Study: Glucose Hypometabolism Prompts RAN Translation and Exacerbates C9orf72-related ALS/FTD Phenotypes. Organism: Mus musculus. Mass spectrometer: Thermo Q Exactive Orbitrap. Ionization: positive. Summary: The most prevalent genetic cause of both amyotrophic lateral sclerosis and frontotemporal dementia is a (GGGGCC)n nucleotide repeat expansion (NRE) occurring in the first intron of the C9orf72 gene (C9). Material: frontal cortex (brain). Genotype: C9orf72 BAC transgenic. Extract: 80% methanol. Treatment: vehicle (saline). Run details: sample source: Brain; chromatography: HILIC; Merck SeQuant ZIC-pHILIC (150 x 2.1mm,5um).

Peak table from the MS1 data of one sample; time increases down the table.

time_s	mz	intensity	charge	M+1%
865	178.035	1.7e4	-	-
865	147.112	1.6e4	-	-
866	466.012	6.6e4	-	-
866	133.075	2.2e4	-	-
866	304.247	1.8e4	-	-
866	487.994	1.6e4	-	-
868	253.179	2.4e4	-	-
869	606.082	1.9e5	1	21
869	628.064	3.4e4	-	-
869	150.091	2.8e4	-	-
869	84.057	1.6e4	-	-
870	259.020	3.0e4	-	-
872	277.031	4.0e4	-	-
872	212.104	2.8e4	-	-
872	233.058	1.9e4	-	-
872	166.107	1.8e4	-	-
872	168.113	1.6e4	-	-
873	360.011	5.1e4	-	-
873	355.055	2.3e4	-	-
873	158.912	2.0e4	-	-
873	311.089	1.8e4	-	-
873	262.050	1.6e4	-	-
874	183.965	8.7e4	-	-
874	142.938	8.7e4	-	-
874	194.048	4.0e4	-	-
874	166.049	2.9e4	-	-
874	152.056	2.8e4	-	-
874	294.057	2.2e4	-	-
874	262.887	2.2e4	-	-
874	141.090	2.1e4	-	-
874	197.092	1.8e4	-	-
874	262.896	1.8e4	-	-
876	164.920	5.2e4	-	-
876	308.108	2.1e4	-	-
876	211.107	1.8e4	-	-
876	191.081	1.5e4	-	-
877	140.034	1.8e4	-	-
878	228.195	7.0e4	-	-
878	160.096	5.0e4	-	-
878	308.071	2.5e4	-	-
878	134.081	1.9e4	-	-
878	113.034	1.8e4	-	-
878	191.127	1.6e4	-	-
880	261.120	3.9e4	-	-
880	248.075	3.4e4	-	-
880	212.104	2.5e4	-	-
880	133.075	2.5e4	-	-
880	200.164	2.4e4	-	-
880	177.065	1.7e4	-	-
880	251.069	1.7e4	-	-
880	103.955	1.6e4	-	-
881	113.045	2.4e4	-	-
881	270.057	2.2e4	-	-
881	161.092	1.7e4	-	-
882	173.078	2.1e4	-	-
882	219.174	1.7e4	-	-
884	174.123	6.1e4	-	-
884	295.058	4.7e4	-	-
884	146.060	1.7e4	-	-
885	146.018	1.8e4	-	-
885	689.118	1.8e4	-	-
885	452.879	1.6e4	-	-
886	325.160	2.5e4	-	-
886	246.921	1.7e4	-	-
886	332.184	1.5e4	-	-
890	330.057	2.1e4	-	-
892	406.144	4.8e4	-	-
892	527.032	4.8e4	-	-
893	163.139	4.0e4	-	-
895	246.155	2.7e4	-	-
895	129.146	1.8e4	-	-
897	232.164	1.0e5	1	13
897	360.068	6.6e4	-	-
899	191.076	1.0e5	-	-
899	147.118	7.2e4	-	-
900	129.102	1.3e5	-	-
900	84.081	1.0e5	-	-
900	169.094	6.9e4	-	-
900	232.117	2.0e4	-	-
900	289.052	2.0e4	-	-
900	142.097	1.9e4	-	-
900	183.112	1.7e4	-	-
901	358.199	1.8e5	1	14
901	363.045	1.9e4	-	-
901	291.112	1.7e4	-	-
901	75.055	1.6e4	-	-
901	143.106	1.5e4	-	-
902	315.157	2.4e4	-	-
902	227.138	2.1e4	-	-
902	218.211	2.0e4	-	-
902	180.065	1.8e4	-	-
904	148.109	8.9e4	-	-
904	133.076	2.1e4	-	-
905	163.127	4.2e4	-	-
905	212.104	3.0e4	-	-
905	134.060	2.7e4	-	-
906	154.049	2.6e4	-	-
909	306.074	8.6e4	-	-
909	119.081	2.4e4	-	-
909	297.056	1.9e4	-	-
